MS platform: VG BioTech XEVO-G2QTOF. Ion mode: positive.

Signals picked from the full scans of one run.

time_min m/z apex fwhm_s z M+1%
6.04 303.232 6.8e2 2 - -
6.04 605.237 7.3e2 1 - -
6.04 449.231 1.4e3 3 - -
6.04 123.080 1.1e3 2 - -
6.04 170.089 1.0e3 3 - -
6.04 567.225 8.2e2 1 - -
6.04 1007.559 7.0e2 1 - -
6.04 281.154 2.0e3 3 - -
6.04 1007.521 1.2e3 1 1 42
6.04 541.214 9.5e2 2 - -
6.05 287.237 9.1e2 3 - -
6.05 749.388 7.9e2 2 - -
6.05 749.376 1.7e3 2 1 42
6.05 541.226 8.3e2 2 - -
6.05 749.366 1.2e3 2 1 30
6.05 587.225 6.2e2 3 - -
6.05 211.133 5.9e2 3 - -
6.05 423.290 1.5e3 4 - -
6.05 1006.515 1.4e3 1 - -
6.06 158.961 6.0e2 6 - -
6.06 533.210 5.7e2 1 - -
6.06 269.227 9.9e2 5 1 25
6.06 533.230 6.8e2 3 - -
6.07 486.248 9.6e2 1 - -
6.07 449.236 6.3e2 1 - -
6.07 548.320 1.5e3 1 - -
6.08 467.245 5.8e2 1 - -
6.08 533.218 6.1e2 2 - -
6.08 423.280 6.1e2 1 - -
6.09 486.263 6.1e2 1 - -
6.09 423.299 6.4e2 1 - -
6.09 203.180 9.8e2 1 - -
6.10 287.239 6.9e2 3 - -
6.10 301.216 1.2e3 5 - -
6.12 535.287 6.3e2 3 - -
6.14 177.057 6.2e2 2 - -
6.14 520.282 9.1e2 2 - -
6.14 541.200 8.2e2 1 1 39
6.14 485.245 7.6e2 1 - -
6.14 467.234 6.3e2 3 - -
6.14 625.255 6.1e2 1 - -
6.15 255.195 1.8e3 2 - -
6.15 520.272 9.5e2 3 - -
6.15 283.168 7.8e2 2 - -
6.15 707.355 6.0e2 1 - -
6.15 451.238 6.7e2 1 - -
6.15 203.179 1.3e3 5 - -
6.15 541.209 7.3e2 2 1 43
6.16 451.247 1.1e3 3 1 30
6.16 201.163 1.0e3 4 - -
6.16 283.172 8.6e2 1 - -
6.16 287.235 1.3e3 5 - -
6.16 548.310 8.6e2 2 - -
6.16 423.295 7.5e2 1 - -
6.16 219.173 6.7e2 3 - -
6.16 469.255 9.4e2 3 - -
6.16 707.365 6.1e2 1 - -
6.17 485.248 6.3e2 1 - -
6.17 567.218 1.2e3 1 - -
6.17 287.239 1.3e3 4 - -
6.17 442.302 9.1e2 3 - -
6.17 569.241 1.8e3 3 1 23
6.18 283.166 6.0e2 1 - -
6.18 533.218 5.7e2 1 - -
6.18 568.237 8.0e2 2 - -
6.19 201.165 7.9e2 3 - -
6.19 451.244 9.2e2 1 - -
6.19 467.238 6.1e2 1 - -
6.19 551.230 1.3e3 1 - -
6.20 255.197 1.6e3 6 - -
6.20 359.166 8.8e2 2 - -
6.20 568.230 8.8e2 2 - -
6.20 397.134 5.8e2 2 - -
6.20 548.307 7.6e2 1 - -
6.20 469.260 6.2e2 2 - -
6.20 301.217 1.3e3 3 - -
6.20 426.314 8.4e2 1 - -
6.21 283.171 8.1e2 3 - -
6.21 127.038 6.6e2 6 - -
6.21 237.185 1.0e3 7 - -
6.21 869.458 6.4e2 1 - -
6.21 537.304 5.7e2 3 - -
6.21 1031.492 9.9e2 1 1 38
6.21 441.291 5.8e2 1 - -
6.21 127.040 8.6e2 1 - -
6.21 551.242 7.7e2 1 - -
6.21 205.070 7.2e2 2 - -
6.21 359.169 7.2e2 1 - -
6.21 567.240 1.5e3 1 - -
6.21 690.373 8.8e2 1 - -
6.21 541.207 6.2e2 2 1 24
6.22 548.315 1.0e3 3 - -
6.22 486.260 6.1e2 1 - -
6.22 520.280 8.9e2 1 - -
6.22 441.301 7.9e2 3 - -
6.22 549.268 7.2e2 2 - -
6.22 535.237 8.2e2 3 - -
6.22 485.249 1.3e3 4 - -
6.23 437.262 6.3e2 1 - -
6.23 437.271 7.9e2 1 - -
6.23 467.240 5.8e2 1 - -
6.24 435.246 7.1e2 2 - -
6.24 485.268 6.4e2 2 - -
6.24 486.254 5.7e2 2 - -
6.24 367.155 7.3e2 2 - -
6.26 123.080 1.0e3 4 - -
6.26 170.090 6.5e2 4 - -
6.26 487.277 5.9e2 3 - -
6.26 125.096 1.0e3 4 1 18
6.26 487.263 5.7e2 4 - -
6.26 203.180 8.1e2 4 - -
6.27 435.254 1.1e3 4 - -
6.27 485.254 8.4e2 1 - -
6.27 453.248 6.7e2 3 - -
6.27 453.263 8.0e2 4 - -
6.27 471.272 1.6e3 3 1 24
6.27 269.227 1.8e3 5 - -
6.27 453.270 6.7e2 1 - -
6.27 535.286 6.4e2 5 - -
6.28 449.230 7.8e2 3 - -
6.28 329.245 7.4e2 1 - -
6.28 231.049 6.1e2 3 - -
6.28 535.292 5.8e2 1 - -
6.29 261.221 7.3e2 3 - -
6.29 287.236 1.6e3 5 1 21
6.29 547.195 9.5e2 1 - -
6.29 489.275 5.9e2 4 - -
6.29 241.216 1.1e3 3 - -
6.30 329.248 1.2e3 3 - -
6.30 547.203 7.0e2 3 - -
6.30 411.325 6.7e2 2 - -
6.30 551.227 9.3e2 1 1 22
6.30 158.961 6.2e2 5 - -
6.30 311.238 9.2e2 4 - -
6.30 241.219 6.9e2 1 - -
6.30 707.365 7.7e2 3 - -
6.30 411.335 7.6e2 1 - -
6.31 435.250 6.6e2 2 - -
6.31 267.176 8.7e2 3 - -
6.33 301.214 6.8e2 2 1 18
6.33 535.234 5.9e2 1 1 48
6.33 423.287 5.8e2 3 1 27
6.34 286.192 6.3e2 1 - -
6.35 527.234 6.0e2 1 - -
6.35 506.307 9.2e2 1 1 33
6.35 527.241 7.6e2 3 - -
6.35 301.216 7.0e2 2 - -
6.35 534.359 6.1e2 1 - -
6.35 435.252 1.0e3 1 - -
6.36 978.542 6.4e2 1 - -
6.36 454.268 9.3e2 3 1 36
6.36 393.228 8.6e2 3 - -
6.36 267.174 1.7e3 4 - -
6.36 534.344 1.5e3 3 - -
6.36 435.251 8.5e2 1 1 41
6.37 425.305 1.9e3 3 1 35
6.37 543.248 8.8e2 3 - -
6.38 506.311 9.3e2 1 - -
6.38 613.302 9.8e2 2 - -
6.39 469.259 1.4e3 1 1 37
6.39 543.233 5.7e2 1 - -
6.40 434.240 6.0e2 1 - -
6.40 525.225 1.3e3 3 - -
6.41 469.258 1.7e3 2 - -
6.41 525.216 7.6e2 2 - -
6.41 158.961 6.8e2 7 - -
6.41 532.327 1.8e3 4 - -
6.41 415.225 8.7e2 1 - -
6.41 515.210 9.1e2 1 1 32
6.42 425.293 7.2e2 1 - -
6.42 415.230 9.4e2 1 - -
6.42 269.226 1.5e3 1 - -
6.42 407.294 1.3e3 3 - -
6.43 515.207 8.5e2 2 - -
6.43 535.292 7.2e2 3 - -
6.44 515.213 8.5e2 1 - -
6.44 391.125 6.4e2 2 - -
6.44 443.315 2.0e3 3 - -
6.44 269.227 1.4e3 3 1 23
6.44 609.265 5.9e2 1 - -
6.44 1073.517 7.2e2 3 - -
6.44 187.059 6.8e2 2 - -
6.44 626.252 5.9e2 1 - -
6.44 287.237 1.6e3 4 1 27
6.44 407.300 8.5e2 1 - -
6.45 609.275 6.7e2 1 1 27
6.45 205.070 7.2e2 2 - -
6.45 505.297 6.5e2 1 - -
6.45 453.252 6.3e2 1 - -
6.45 625.268 6.5e2 1 - -
6.45 187.062 6.3e2 1 - -
6.46 625.255 1.2e3 4 - -
6.46 505.306 6.0e2 1 - -
6.46 158.961 6.5e2 7 - -
6.46 407.283 7.3e2 2 - -
6.47 441.292 7.1e2 2 - -
6.47 177.056 6.2e2 1 - -
6.48 441.298 7.5e2 4 - -
6.48 705.341 5.7e2 1 - -
6.48 457.302 6.7e2 1 - -
6.49 425.314 7.8e2 1 - -
6.49 457.294 1.2e3 1 - -
6.49 705.352 7.3e2 2 - -
6.50 425.305 1.3e3 4 - -
6.50 457.298 8.5e2 1 - -
6.50 425.317 6.3e2 1 - -
6.51 436.262 1.1e3 1 - -
6.51 527.251 6.0e2 1 - -
6.52 534.344 6.4e2 3 - -
6.52 469.259 6.9e2 2 - -
6.53 267.175 2.0e3 3 1 21
6.53 293.191 1.7e3 3 1 26
6.53 311.202 9.6e2 2 - -
6.53 265.160 7.8e2 3 - -
6.53 487.271 7.7e2 2 - -
6.54 443.317 9.4e2 1 - -
6.55 471.275 1.7e3 3 1 22
6.55 407.296 6.8e2 4 - -
6.56 311.206 6.5e2 1 - -
6.56 443.319 7.8e2 2 1 32
6.59 661.251 5.7e2 4 - -
6.60 158.002 6.7e2 2 - -
6.63 469.257 7.9e2 2 - -
6.65 158.002 7.1e2 1 - -
6.65 267.175 6.3e2 3 - -
6.65 435.253 8.6e2 4 - -
6.65 471.276 6.9e2 4 - -
6.66 533.221 8.0e2 3 - -
6.66 451.248 1.1e3 4 1 33
6.67 453.262 8.3e2 3 - -
6.67 551.229 1.1e3 1 - -
6.67 533.229 8.3e2 2 - -
6.68 217.195 9.9e2 3 - -
6.68 551.238 6.6e2 1 - -
6.68 609.273 5.7e2 2 1 22
6.69 439.286 9.0e2 2 - -
6.69 469.255 6.2e2 1 - -
6.69 487.266 6.4e2 1 - -
6.70 283.172 6.6e2 1 - -
6.70 487.270 1.2e3 3 - -
6.70 451.250 7.8e2 1 - -
6.70 504.297 1.3e3 4 1 37
6.71 532.323 7.3e2 1 - -
6.71 750.379 1.4e3 3 - -
6.71 405.279 9.3e2 3 1 34
6.72 766.414 7.8e2 1 1 70
6.72 787.334 7.5e2 2 - -
6.72 283.168 6.9e2 1 - -
6.72 532.329 8.1e2 4 1 36
6.72 766.403 1.4e3 2 1 39
6.75 158.961 6.6e2 5 - -
6.75 749.391 6.1e2 2 - -
6.78 453.264 8.3e2 2 - -
6.78 263.142 6.7e2 2 - -
6.78 435.256 5.8e2 2 - -
6.78 485.251 1.7e3 2 1 26
6.78 487.267 1.1e3 3 - -
6.78 432.223 8.5e2 1 - -
6.78 532.314 8.2e2 2 - -
6.78 1027.460 7.1e2 3 - -
6.78 969.500 7.0e2 3 1 55
6.79 203.179 1.1e3 3 - -
6.79 249.062 7.7e2 3 - -
6.79 127.039 7.4e2 4 - -
6.79 265.159 1.6e3 4 - -
6.79 231.050 9.0e2 4 - -
6.79 151.148 7.1e2 2 - -
6.79 509.233 6.8e2 2 - -
6.79 249.058 6.8e2 3 - -
6.80 290.086 5.7e2 2 - -
6.80 485.254 1.6e3 2 - -
6.80 283.170 1.5e3 3 - -
6.81 437.263 1.3e3 1 - -
6.81 158.002 5.7e2 5 - -
6.81 435.250 8.0e2 2 1 39
6.82 468.243 9.6e2 2 - -
6.82 433.236 1.2e3 1 - -
6.82 470.265 6.3e2 2 - -
6.83 441.303 6.3e2 1 - -
6.83 433.227 6.8e2 1 - -
6.83 265.155 8.5e2 1 - -
6.83 158.960 5.7e2 3 - -
6.84 269.190 1.6e3 4 - -
6.84 490.311 9.1e2 1 1 22
6.84 441.299 7.6e2 1 1 28
6.84 452.254 6.2e2 1 - -
6.84 455.277 1.1e3 2 1 34
6.84 435.253 8.9e2 2 - -
6.84 454.268 7.3e2 2 - -
6.84 488.298 7.0e2 3 - -
6.84 467.237 1.2e3 1 - -
6.85 438.271 9.7e2 2 - -
6.85 490.317 8.3e2 1 - -
6.85 268.176 6.6e2 1 - -
6.85 450.232 5.8e2 1 - -
6.86 453.259 1.6e3 1 - -
6.86 505.302 8.5e2 1 - -
6.87 691.370 1.4e3 2 - -
6.87 453.266 8.5e2 1 - -
6.87 1012.479 1.6e3 1 - -
6.87 751.391 1.7e3 2 1 34
6.87 533.333 1.1e3 1 - -
6.87 415.228 9.7e2 1 - -
6.87 407.294 6.4e2 3 - -
6.88 654.361 5.9e2 1 - -
6.89 995.505 1.0e3 1 - -
6.89 284.109 8.8e2 2 1 24
6.89 497.216 6.0e2 1 - -
6.89 498.263 5.8e2 1 - -
6.89 1237.648 8.0e2 2 - -
6.89 266.161 1.2e3 1 - -
6.89 505.298 1.1e3 5 - -
6.89 990.553 6.4e2 3 - -
6.89 757.362 7.2e2 3 - -
6.89 759.362 1.5e3 3 - -
6.89 1002.487 1.4e3 3 2 82
6.89 1459.788 5.8e2 2 - -
6.90 1002.984 8.5e2 3 2 82
6.90 1001.993 1.8e3 3 2 104
6.90 498.753 5.9e2 2 - -
6.90 1018.593 1.3e3 3 1 72
6.90 760.355 6.0e2 2 - -
6.90 758.863 1.7e3 3 - -
6.90 304.119 1.1e3 4 2 41
6.90 757.865 7.3e2 3 - -
6.90 985.500 6.8e2 1 - -
6.90 749.380 6.6e2 2 - -
6.90 977.530 6.6e2 1 - -
6.90 957.517 6.6e2 1 - -
6.90 426.315 5.8e2 1 - -
6.90 415.226 1.6e3 4 - -
6.90 173.096 1.1e3 3 - -
6.90 986.018 6.8e2 3 1 41
6.90 435.246 5.8e2 4 - -
6.90 497.221 8.0e2 1 - -
6.90 453.258 6.1e2 3 - -
6.91 515.229 1.5e3 4 2 53
6.91 995.517 1.2e3 4 1 63
6.91 284.604 1.1e3 4 2 40
6.91 759.862 1.0e3 3 - -
6.91 1001.493 1.6e3 3 - -
6.91 506.238 9.9e2 2 - -
6.91 957.535 9.3e2 1 - -
6.91 741.382 6.0e2 2 - -
6.91 247.149 6.7e2 2 - -
6.91 516.229 7.5e2 4 2 65
6.92 676.265 6.4e2 1 - -
6.92 515.733 6.9e2 3 - -
6.92 284.112 6.9e2 1 - -
6.92 1013.485 1.5e3 2 - -
6.92 526.230 1.0e3 4 - -
6.92 530.313 6.0e2 2 1 28
6.92 282.607 9.1e2 4 2 46
6.93 498.257 5.8e2 4 - -
6.93 506.234 9.3e2 1 - -
6.93 284.107 7.1e2 2 - -
6.94 266.631 7.2e2 1 2 38
6.95 956.527 6.0e2 0 - -
6.95 676.272 1.2e3 2 - -
6.95 1013.512 5.7e2 1 - -
6.96 677.266 9.4e2 3 - -
6.96 452.262 9.0e2 2 - -
6.97 1011.501 8.1e2 1 - -
6.97 505.302 5.9e2 2 1 21
6.97 465.229 8.4e2 2 - -
6.98 448.222 1.0e3 1 - -
6.98 301.182 9.6e2 2 - -
6.99 974.555 7.9e2 1 - -
6.99 465.221 8.2e2 1 - -
7.00 448.218 1.1e3 1 1 24
7.00 470.254 8.2e2 1 - -
7.01 471.273 1.3e3 4 - -
7.01 453.260 1.2e3 2 - -
7.01 974.551 6.6e2 1 - -
7.02 488.300 1.8e3 3 - -
7.02 509.231 8.5e2 3 1 36
7.03 516.331 1.3e3 3 - -
7.03 435.251 1.6e3 3 - -
7.03 158.961 6.0e2 7 - -
7.04 453.268 8.8e2 1 - -
7.05 509.230 6.5e2 1 - -
7.07 158.003 5.7e2 8 - -
7.10 506.318 5.9e2 1 - -
7.11 472.264 7.7e2 1 - -
7.12 979.565 6.4e2 2 - -
7.12 527.244 1.3e3 2 1 52
7.12 534.344 9.8e2 2 - -
7.12 449.231 9.9e2 3 - -
7.12 454.275 6.4e2 1 - -
7.12 978.567 1.8e3 1 - -
7.13 187.096 8.7e2 3 - -
7.13 1015.518 7.3e2 1 - -
7.13 978.552 1.6e3 3 - -
7.13 268.177 1.3e3 3 1 21
7.13 436.266 1.1e3 1 - -
7.13 312.204 5.9e2 3 - -
7.14 527.238 1.6e3 3 - -
7.14 978.595 6.6e2 1 - -
7.15 527.254 7.4e2 1 - -
7.15 977.541 1.1e3 1 - -
